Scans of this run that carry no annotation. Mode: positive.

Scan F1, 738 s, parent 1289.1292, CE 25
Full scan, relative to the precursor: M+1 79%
668.5937 (999) | 643.5316 (58) | 669.5992 (54) | 642.5784 (47) | 167.1404 (12)

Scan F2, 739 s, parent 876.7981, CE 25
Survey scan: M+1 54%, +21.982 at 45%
184.0730 (999) | 603.5333 (126) | 577.5174 (107) | 579.5328 (95) | 575.5021 (87) | 86.0968 (42) | 95.0859 (31) | 124.9996 (21) | 109.1013 (20) | 81.0704 (19) | 83.0860 (13) | 123.1170 (12) | 239.2363 (11) | 104.1073 (11) | 97.1017 (11) | 184.1114 (10)

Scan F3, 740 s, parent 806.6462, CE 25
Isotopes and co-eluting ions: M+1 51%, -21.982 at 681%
806.6465 (999) | 184.0730 (278) | 86.0968 (12) | 124.9996 (7)

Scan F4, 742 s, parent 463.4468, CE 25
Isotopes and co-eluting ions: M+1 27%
463.4467 (999) | 115.8565 (14) | 407.3818 (9) | 115.8668 (7)

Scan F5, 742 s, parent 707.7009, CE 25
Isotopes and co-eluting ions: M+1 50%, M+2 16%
88.1124 (999) | 262.2523 (59) | 602.5847 (19)

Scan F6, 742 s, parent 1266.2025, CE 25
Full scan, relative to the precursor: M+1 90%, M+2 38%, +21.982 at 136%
262.2520 (999) | 264.2677 (727) | 628.6019 (390) | 602.5858 (323) | 280.2622 (151) | 644.5968 (130) | 643.5881 (124) | 282.2785 (100) | 610.5924 (97) | 250.2524 (79) | 584.5744 (72) | 645.5806 (71) | 642.5748 (54) | 252.2684 (48) | 670.5941 (33) | 668.5922 (26) | 572.5746 (24) | 669.5970 (22) | 598.5908 (18) | 602.6969 (16) | 340.3583 (15) | 301.2211 (15) | 671.5965 (15) | 646.5940 (14) | 95.0859 (13) | 266.2841 (12)

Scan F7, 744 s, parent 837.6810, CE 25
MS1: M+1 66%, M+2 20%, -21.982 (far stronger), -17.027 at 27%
778.6058 (999) | 654.6132 (942) | 184.0730 (882) | 837.6770 (661) | 652.5364 (337) | 86.0968 (218) | 146.9816 (198) | 185.0768 (132) | 264.2678 (105) | 265.2707 (61) | 632.6306 (57) | 186.0775 (42) | 81.0701 (39) | 95.0856 (38) | 301.2431 (35) | 88.1121 (31) | 657.6295 (31) | 651.5350 (30) | 131.0856 (30) | 653.6044 (28) | 301.2051 (25) | 93.0708 (24) | 819.6847 (23) | 109.1015 (20) | 102.1280 (20) | 91.0545 (19) | 97.1009 (18) | 564.5099 (18)

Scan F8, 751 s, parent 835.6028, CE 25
184.0729 (999) | 185.0764 (202) | 652.5993 (96) | 776.5914 (70) | 186.0773 (56) | 86.0968 (53) | 124.9996 (22) | 146.9812 (11)

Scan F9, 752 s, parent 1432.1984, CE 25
824.6681 (999) | 765.5945 (898) | 764.5915 (882) | 823.6650 (799) | 640.5998 (699) | 641.6027 (631) | 86.0968 (195) | 146.9823 (101) | 184.0731 (72) | 301.2248 (66) | 84.9525 (33) | 823.8445 (29) | 640.7242 (26) | 85.0644 (26) | 721.7964 (20) | 444.7616 (19) | 185.9547 (19)

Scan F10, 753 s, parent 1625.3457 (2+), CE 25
823.6643 (999) | 824.6673 (849) | 764.5911 (765) | 765.5944 (553) | 640.5995 (412) | 641.6025 (281) | 1625.3457 (211) | 86.0968 (143) | 825.6705 (71) | 198.0884 (49) | 184.0729 (49) | 766.5986 (45) | 146.9814 (40) | 91.5148 (26) | 91.6262 (23) | 84.9513 (20) | 91.5221 (15) | 642.6046 (14) | 84.9579 (13) | 85.0629 (12) | 205.9046 (12) | 91.6335 (12)

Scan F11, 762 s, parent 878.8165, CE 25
184.0730 (999) | 579.5331 (255) | 577.5176 (239) | 605.5493 (174) | 95.0859 (43) | 86.0968 (39) | 109.1013 (29) | 81.0704 (28) | 83.0858 (25) | 124.9998 (23) | 97.1013 (22) | 239.2368 (21) | 578.5234 (20) | 85.1015 (17) | 102.1275 (16) | 265.2518 (15) | 695.5948 (15) | 604.5359 (15) | 576.5052 (14) | 146.9815 (13) | 135.1167 (12) | 123.1166 (12) | 581.5425 (12) | 580.5362 (11) | 121.1011 (11) | 137.1322 (10) | 88.1123 (10) | 111.1166 (10)

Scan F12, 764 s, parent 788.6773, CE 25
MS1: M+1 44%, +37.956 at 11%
184.0730 (999) | 185.0764 (92) | 647.5975 (74) | 86.0968 (38) | 608.6249 (28) | 124.9998 (20) | 603.5350 (14)

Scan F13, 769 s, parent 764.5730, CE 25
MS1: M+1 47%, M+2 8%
102.1279 (999) | 623.5025 (479) | 95.0858 (39) | 81.0702 (33) | 88.1124 (30) | 491.3735 (30) | 109.1016 (29) | 184.0730 (29) | 91.0545 (27) | 313.2725 (26) | 93.0700 (21) | 79.0545 (21) | 83.0858 (19) | 85.1016 (18) | 239.2371 (17) | 131.0854 (16) | 145.1012 (15) | 105.0700 (15) | 354.2776 (15) | 119.0856 (14) | 551.5040 (14) | 97.1015 (13) | 465.3592 (13) | 117.0702 (12) | 301.2211 (12) | 575.5031 (11) | 107.0856 (11) | 467.3758 (10)

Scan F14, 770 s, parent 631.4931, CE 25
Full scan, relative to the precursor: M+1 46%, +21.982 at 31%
333.1686 (999) | 193.0130 (56) | 85.1016 (38) | 351.1794 (37) | 393.2262 (34) | 374.1953 (27) | 613.6129 (15) | 83.0862 (11)

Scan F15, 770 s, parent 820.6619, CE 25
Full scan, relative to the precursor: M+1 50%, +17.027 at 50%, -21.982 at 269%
820.6610 (999) | 205.1552 (12) | 184.0730 (12) | 205.1796 (6)

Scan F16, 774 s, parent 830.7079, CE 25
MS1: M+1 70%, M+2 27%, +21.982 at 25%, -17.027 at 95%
650.6435 (999) | 184.0730 (427) | 668.6544 (325) | 282.2784 (222) | 300.2888 (202) | 264.2678 (138) | 632.6335 (124) | 318.2996 (106) | 368.3877 (65) | 185.0766 (61) | 265.2517 (40) | 599.5046 (25) | 81.0702 (21) | 86.0967 (20) | 95.0858 (20) | 186.0772 (18) | 109.1012 (16) | 252.2673 (15) | 614.6239 (14) | 97.1011 (12) | 197.0801 (11) | 337.2748 (11) | 121.1007 (11)

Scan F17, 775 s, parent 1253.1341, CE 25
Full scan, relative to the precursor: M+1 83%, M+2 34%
656.5932 (999) | 619.5258 (39) | 164.1403 (12)

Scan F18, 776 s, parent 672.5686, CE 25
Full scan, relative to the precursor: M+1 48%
672.5587 (999) | 654.6261 (147) | 301.2132 (145) | 133.0860 (144) | 89.0600 (123) | 116.0529 (122) | 301.2490 (94) | 327.2864 (62) | 184.0716 (61) | 95.0853 (59) | 390.4656 (53) | 113.9481 (51) | 430.8486 (48) | 544.3995 (48) | 382.0265 (46) | 305.2653 (44)

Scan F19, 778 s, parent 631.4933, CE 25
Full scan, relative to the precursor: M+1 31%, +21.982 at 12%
333.1686 (999) | 193.0127 (64) | 287.2358 (61) | 85.1016 (49) | 393.2262 (45) | 374.1947 (43) | 269.2253 (38) | 95.0858 (38) | 81.0702 (37) | 613.6157 (35) | 83.0859 (35) | 351.1802 (30) | 264.2673 (29) | 109.1013 (27) | 97.1014 (27) | 203.1786 (23) | 121.1009 (22) | 135.1164 (20) | 265.2764 (17) | 197.0802 (15) | 361.2738 (14) | 189.1639 (13) | 123.1167 (13) | 111.1167 (12) | 177.0182 (11) | 93.0702 (11) | 293.2831 (10)

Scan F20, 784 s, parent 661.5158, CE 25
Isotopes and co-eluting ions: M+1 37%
661.5103 (999) | 197.0807 (478) | 340.2925 (465) | 339.2895 (408) | 301.2141 (368) | 198.0838 (314) | 81.0704 (288) | 95.0862 (252) | 262.2526 (184) | 109.1012 (176) | 263.2560 (162) | 121.1014 (148) | 184.9542 (132) | 314.2770 (130) | 107.9296 (127)

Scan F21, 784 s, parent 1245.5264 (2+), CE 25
837.6801 (999) | 778.6072 (834) | 654.6152 (568) | 838.6838 (532) | 779.6104 (425) | 655.6187 (245) | 86.0968 (143) | 839.6891 (67) | 146.9816 (56) | 780.6131 (47) | 1653.3745 (44) | 93.0721 (29) | 656.6245 (28) | 1652.3562 (24) | 86.5087 (24) | 198.0882 (23) | 646.5446 (22) | 647.5472 (18) | 1654.3954 (18) | 93.1837 (16) | 86.6203 (13) | 93.0796 (12) | 632.6331 (10) | 227.4250 (10)

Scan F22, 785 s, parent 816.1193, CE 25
184.0729 (999) | 86.0968 (45) | 185.0764 (23) | 124.9996 (22)

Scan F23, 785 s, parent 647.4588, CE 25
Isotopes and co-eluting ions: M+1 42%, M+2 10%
647.4548 (999) | 441.2908 (97) | 347.1759 (50) | 591.3942 (28) | 385.2287 (14) | 147.1165 (13) | 291.1143 (13) | 161.8564 (12) | 403.2396 (8) | 189.1626 (8) | 161.8735 (7) | 197.0803 (6)

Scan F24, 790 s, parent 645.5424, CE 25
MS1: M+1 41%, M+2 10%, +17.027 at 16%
645.5355 (999) | 341.3026 (20) | 197.0806 (19) | 339.2888 (18) | 361.2695 (15) | 287.2346 (7) | 363.2859 (5)

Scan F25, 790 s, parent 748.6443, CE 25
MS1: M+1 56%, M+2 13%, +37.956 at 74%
184.0731 (999) | 385.2722 (124) | 607.5641 (113) | 450.3629 (79) | 102.1278 (79) | 451.3657 (60) | 601.5076 (48) | 185.0764 (48) | 81.0699 (42) | 449.3632 (39) | 95.0856 (35) | 301.2165 (33) | 198.0834 (31) | 197.0815 (30) | 364.2599 (29) | 86.0961 (28) | 104.1072 (25) | 85.1014 (20)

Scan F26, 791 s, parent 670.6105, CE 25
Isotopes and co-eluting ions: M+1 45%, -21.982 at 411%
670.6091 (999) | 670.3383 (8) | 670.8738 (7) | 670.8232 (6)

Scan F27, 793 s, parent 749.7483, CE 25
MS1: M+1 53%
102.1279 (999) | 264.2679 (41) | 630.6194 (17)

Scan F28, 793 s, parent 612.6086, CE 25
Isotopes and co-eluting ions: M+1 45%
264.2677 (999) | 612.6068 (85)

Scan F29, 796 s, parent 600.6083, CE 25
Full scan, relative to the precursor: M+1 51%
252.2679 (999) | 600.6066 (139) | 378.3724 (22) | 95.0858 (18) | 81.0703 (17) | 109.1014 (13) | 83.0859 (11)

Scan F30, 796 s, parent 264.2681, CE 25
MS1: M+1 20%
264.2679 (999) | 82.0656 (21)

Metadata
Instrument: Thermo Q Exactive Plus Orbitrap
Study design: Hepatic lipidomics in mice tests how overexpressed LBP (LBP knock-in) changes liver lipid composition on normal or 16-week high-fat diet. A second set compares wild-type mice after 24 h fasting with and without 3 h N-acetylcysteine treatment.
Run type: pooled QC
Method: positive mode, reversed phase C18
Sample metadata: material: Liver; chromatography: Reversed phase; ACQUITY UPLC CSH C18 (100 x 2.1mm,1.7um)
Title: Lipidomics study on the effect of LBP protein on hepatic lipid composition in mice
